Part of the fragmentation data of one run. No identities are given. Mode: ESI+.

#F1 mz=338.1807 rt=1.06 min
74.0594 59
88.0750 54
98.0593 62
116.0698 58
118.0857 193
130.0856 168
142.0856 65
144.1013 129
160.0962 609
174.1113 53
186.1120 42
204.1223 119
270.1328 63
274.1274 51
288.1431 221
306.1534 999
320.1141 39
320.1697 184

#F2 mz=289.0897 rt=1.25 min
190.1067 50
229.1198 5
243.1370 5
247.1285 6
257.1124 13
261.0843 6
271.0698 12
271.1073 12
271.1300 7
271.1661 13
289.0877 999

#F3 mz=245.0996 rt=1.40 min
86.0963 5
138.0549 7
140.1067 10
146.0809 9
171.1149 8
185.0945 12
189.0908 7
199.0738 8
199.0876 5
199.1116 11
203.0216 8
203.1055 13
217.0853 10
217.1206 7
227.1056 12
227.1414 9
228.0647 8
245.0985 999

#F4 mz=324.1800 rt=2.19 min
184.1072 206
212.1022 119
262.1057 84
263.1372 73
265.1177 90
275.1021 79
279.0986 66
279.1339 203
280.1160 91
289.1169 144
293.1123 193
293.1603 126
296.1595 94
307.0943 110
307.1289 999
307.1747 332
308.1101 133
308.1586 118

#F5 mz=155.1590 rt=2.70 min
91.0536 163
92.0598 264
121.0974 738
155.1583 999

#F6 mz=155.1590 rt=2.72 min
91.0537 153
92.0599 267
121.0975 702
155.1585 999

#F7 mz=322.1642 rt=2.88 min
244.0941 17
248.1267 22
262.1042 35
271.1069 38
272.1104 48
272.1477 16
276.1195 30
277.1204 16
277.1546 34
278.1577 28
289.1174 25
290.1011 19
290.1232 48
303.1325 67
304.0815 28
304.1176 49
304.1399 65
322.1655 999

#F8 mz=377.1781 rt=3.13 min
225.0540 377
239.0697 227
316.1184 400
317.1134 255
331.1277 213
334.1266 227
345.1070 301
345.1430 631
359.1221 467
359.1587 999
359.1982 288

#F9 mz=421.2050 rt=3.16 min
63.0721 6
179.1053 8
261.1305 49
301.1161 10
329.1480 11
343.1264 6
347.1227 11
357.1413 11
359.1581 8
361.1377 13
375.1178 8
375.1539 15
385.1391 7
389.1296 31
389.1710 12
403.1451 43
403.1946 21
421.1994 999

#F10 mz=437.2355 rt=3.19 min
152.0705 7
240.9612 6
248.1858 5
254.1377 10
299.1035 10
308.3703 6
348.1471 5
363.1534 14
373.1352 10
375.1008 5
377.1331 11
393.2059 11
404.1335 5
405.1293 12
405.1649 16
419.1323 22
419.1829 22
437.2383 999

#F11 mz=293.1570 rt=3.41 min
105.0331 36
171.1203 835
172.1237 69
262.1065 49
275.1464 48
293.1565 999

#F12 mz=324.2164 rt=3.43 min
124.1116 70
206.0802 32
238.1067 119
246.1115 27
250.1057 28
262.1432 29
264.0845 27
264.1202 30
274.1061 30
278.1005 26
278.1385 40
288.1215 24
292.0838 53
292.1188 74
306.0982 103
306.1348 122
306.1714 29
324.2175 999

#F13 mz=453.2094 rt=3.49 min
86.8702 162
112.8867 165
186.7782 179
261.0864 205
315.1317 362
330.7571 167
351.1299 245
361.1342 258
390.1797 731
391.1837 351
392.1584 999
394.2127 823
420.1616 409
421.1566 433
434.1713 498
435.1712 611

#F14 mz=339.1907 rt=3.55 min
142.0968 59
210.1593 79
251.1384 27
265.1215 9
265.1516 13
279.1360 9
293.1493 9
307.1307 17
307.1755 130
309.1447 6
321.1455 15
321.1822 11
324.1665 150
339.1927 999

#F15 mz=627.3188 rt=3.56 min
70.9816 7
74.1085 7
116.0701 8
213.8043 7
274.2099 8
278.0118 7
316.9028 7
364.0188 8
507.2736 11
627.3132 999

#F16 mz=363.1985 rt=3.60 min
363.1978 999
363.2581 120

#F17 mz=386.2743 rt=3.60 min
254.1290 999

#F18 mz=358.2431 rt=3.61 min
68.8962 852
70.9421 897
206.2221 999
276.0162 953
289.3607 923

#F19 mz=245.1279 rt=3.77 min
157.1010 10
171.1168 7
175.0754 7
185.0587 8
185.0944 15
185.1324 7
189.0900 10
199.0745 9
199.1103 18
199.1472 8
203.0680 8
203.1057 11
217.0857 12
217.0992 13
217.1227 13
225.0327 10
227.1078 8
245.1289 999

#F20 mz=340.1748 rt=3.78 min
140.0699 41
166.0856 124
202.1219 204
203.1054 45
206.1166 63
208.1185 59
220.1322 85
226.1066 123
230.1165 106
248.1268 59
262.1429 381
280.1200 40
280.1534 999
281.1559 66
290.1374 73
308.1116 82
322.1271 77
322.1636 156

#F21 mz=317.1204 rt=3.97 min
317.1203 999
317.1545 261

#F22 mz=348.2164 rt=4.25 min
316.1895 71
348.2159 999

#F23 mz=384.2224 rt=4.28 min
208.7879 999

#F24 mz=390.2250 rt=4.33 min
362.1580 10
372.0777 15
372.1425 11
372.1821 12
390.2243 999

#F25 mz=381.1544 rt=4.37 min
149.9890 114
281.1514 108
289.1193 159
307.1283 169
307.1659 172
317.1108 204
320.1834 112
321.1458 295
321.1794 126
322.2009 190
331.1301 341
335.1615 205
348.1810 181
349.1007 120
349.1399 999
349.1781 397
363.1584 364
363.1924 302

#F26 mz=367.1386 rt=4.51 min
179.0810 152
211.1067 208
247.0955 156
261.1113 148
275.1012 140
289.1163 193
293.1126 146
293.1488 379
303.0968 360
307.1284 316
307.1642 219
317.1103 232
321.1449 190
325.1756 156
335.1225 999
335.1590 381
349.1396 258
349.1743 238

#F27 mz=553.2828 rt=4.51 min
51.0116 26
103.0389 58
117.0545 39
137.0594 27
149.0590 34
185.0973 25
227.2007 80
254.1009 31
261.0210 63
262.0260 58
281.1176 40
449.1852 26
461.1475 46
485.2632 33
521.1815 68
534.2249 25
535.1710 56
553.2777 999

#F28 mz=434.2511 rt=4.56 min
60.0556 41
255.1375 75
283.1317 34
297.1464 41
301.1422 46
402.1525 31
402.1901 39
434.2492 999

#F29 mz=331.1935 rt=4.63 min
114.0909 110
123.1161 50
173.1316 80
211.1110 45
243.0990 60
253.1205 45
257.1172 63
267.1372 47
271.1015 94
271.1334 99
285.1081 94
285.1472 94
299.0996 92
299.1346 59
303.1310 90
313.1116 85
313.1394 76
331.1957 999

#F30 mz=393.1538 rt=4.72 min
204.0643 18
263.2100 10
279.1315 18
291.1307 24
333.1406 31
347.1573 16
349.1248 12
349.1619 13
361.1447 43
361.1743 36
361.2130 14
365.1717 12
375.1004 13
375.1454 34
375.1914 14
375.2968 11
383.9993 10
393.1498 999

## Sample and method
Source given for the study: environmental samples
MS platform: LTQ Orbitrap Elite
Study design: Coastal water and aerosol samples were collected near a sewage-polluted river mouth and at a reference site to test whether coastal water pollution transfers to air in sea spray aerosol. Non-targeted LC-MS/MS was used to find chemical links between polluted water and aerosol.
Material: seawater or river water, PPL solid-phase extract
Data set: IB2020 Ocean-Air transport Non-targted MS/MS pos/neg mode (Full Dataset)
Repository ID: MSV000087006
